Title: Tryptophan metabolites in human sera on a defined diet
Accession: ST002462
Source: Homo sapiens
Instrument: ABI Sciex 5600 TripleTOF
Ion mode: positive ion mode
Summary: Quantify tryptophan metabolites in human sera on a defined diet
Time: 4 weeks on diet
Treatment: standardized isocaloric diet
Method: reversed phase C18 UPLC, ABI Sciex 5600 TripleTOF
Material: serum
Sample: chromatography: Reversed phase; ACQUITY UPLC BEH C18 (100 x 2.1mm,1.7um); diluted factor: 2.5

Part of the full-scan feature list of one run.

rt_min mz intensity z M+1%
16.48 336.320 1.4e4 2 43
16.48 198.170 1.4e4 - -
16.48 222.172 7.9e3 - -
16.48 183.157 7.7e3 - -
16.48 193.165 5.7e3 - -
16.48 163.128 5.2e3 - -
16.48 334.312 5.2e3 1 22
16.48 181.142 5.1e3 - -
16.48 238.168 4.0e3 - -
16.48 378.308 3.6e3 - -
16.48 135.130 3.4e3 - -
16.48 403.403 2.9e3 - -
16.48 180.157 2.6e3 - -
16.48 216.183 2.4e3 - -
16.48 340.326 2.3e3 - -
16.48 165.144 2.1e3 - -
16.48 170.171 1.7e3 - -
16.48 147.131 1.2e3 - -
16.52 435.325 1.2e3 1 27
16.64 279.265 1.0e4 1 19
16.64 228.221 9.0e3 1 14
16.64 244.218 4.6e3 - -
16.64 226.205 3.1e3 - -
16.64 250.206 2.6e3 - -
16.64 266.204 1.7e3 - -
16.64 211.192 1.5e3 - -
16.68 469.447 1.5e3 1 37
16.71 338.382 7.6e4 1 27
16.71 329.311 2.3e4 2 48
16.71 437.341 7.1e3 - -
16.71 184.093 3.0e3 1 9
16.71 328.303 2.6e3 2 40
16.71 474.527 1.8e3 1 32
16.71 397.343 1.7e3 - -
16.75 487.421 3.5e3 1 22
16.75 443.389 2.7e3 1 19
16.75 336.366 2.4e3 1 20
16.75 399.358 1.7e3 - -
16.79 357.294 1.4e3 2 54
16.87 256.292 2.9e5 1 26
16.87 193.165 5.2e3 - -
16.87 334.312 4.5e3 1 19
16.87 255.486 3.5e3 - -
16.87 278.278 1.5e3 - -
16.91 380.324 1.5e4 1 26
16.91 222.171 4.6e3 - -
16.91 238.168 2.3e3 - -
16.94 200.186 1.2e4 1 12
16.94 216.183 5.5e3 1 12
16.94 183.157 4.5e3 - -
16.94 198.170 2.4e3 - -
16.94 199.154 1.9e3 - -
16.94 135.130 1.2e3 - -
17.02 356.338 8.8e3 1 16
17.10 392.337 6.8e3 - -
17.10 399.375 3.4e3 1 33
17.14 356.840 4.2e3 1 9
17.14 149.038 3.9e3 1 12
17.14 350.337 3.7e3 2 44
17.14 279.192 3.5e3 1 22
17.14 261.179 2.7e3 1 18
17.14 281.281 1.6e3 1 25
17.14 429.294 1.3e3 1 17
17.14 113.143 1.3e3 1 10
17.14 167.051 1.2e3 1 12
17.21 413.317 5.0e4 1 27
17.21 391.332 2.6e4 - -
17.21 436.397 2.2e3 1 28
17.25 393.345 2.8e3 - -
17.25 56.053 1.9e3 - -
17.44 282.312 1.3e5 - -
17.44 429.375 1.3e3 1 28
17.48 283.315 4.6e4 1 11
17.48 329.288 1.0e4 1 24
17.48 265.283 4.4e3 1 22
17.48 304.298 2.2e3 - -
17.48 281.424 1.5e3 - -
17.48 247.270 1.5e3 1 25
17.56 269.257 1.5e4 1 21
17.56 255.261 4.8e3 1 17
17.56 237.248 4.8e3 1 15
17.56 219.235 1.4e3 1 16
17.56 449.419 1.2e3 - -
17.60 122.108 1.8e3 - -
17.63 394.342 1.5e3 - -
17.86 353.343 2.6e3 2 44
17.94 282.312 5.3e4 1 24
17.94 265.284 1.7e3 1 26
18.02 305.284 2.8e4 1 23
18.02 287.271 3.4e3 1 23
18.02 358.688 1.4e3 2 49
18.13 343.829 3.2e4 1 7
18.13 394.341 1.9e3 - -
18.13 352.335 1.4e3 - -
18.13 214.204 1.2e3 - -
18.21 184.093 4.8e3 1 8
18.21 371.311 3.7e3 2 48
18.21 264.299 2.7e3 - -
18.21 380.299 1.4e3 2 49
18.21 342.244 1.2e3 2 44
18.36 319.301 1.5e3 1 20
18.40 343.328 6.4e4 1 15
18.44 270.311 3.7e3 1 18
18.44 357.344 2.4e3 1 23
18.44 385.394 1.2e3 - -
18.48 281.281 1.9e4 1 19
18.48 263.268 1.8e4 1 19
18.48 245.255 3.4e3 - -
18.59 331.303 3.5e3 1 27
18.78 60.048 2.1e3 - -
18.98 369.397 6.7e3 - -
19.01 342.320 2.5e4 2 50
19.05 370.304 4.8e3 2 51
19.05 409.806 2.0e3 2 47
19.05 351.327 1.8e3 2 43
19.05 262.284 1.3e3 1 20
19.09 408.359 8.2e3 1 25
19.09 228.221 3.5e3 1 18
19.09 226.205 3.1e3 1 18
19.09 250.207 1.3e3 1 13
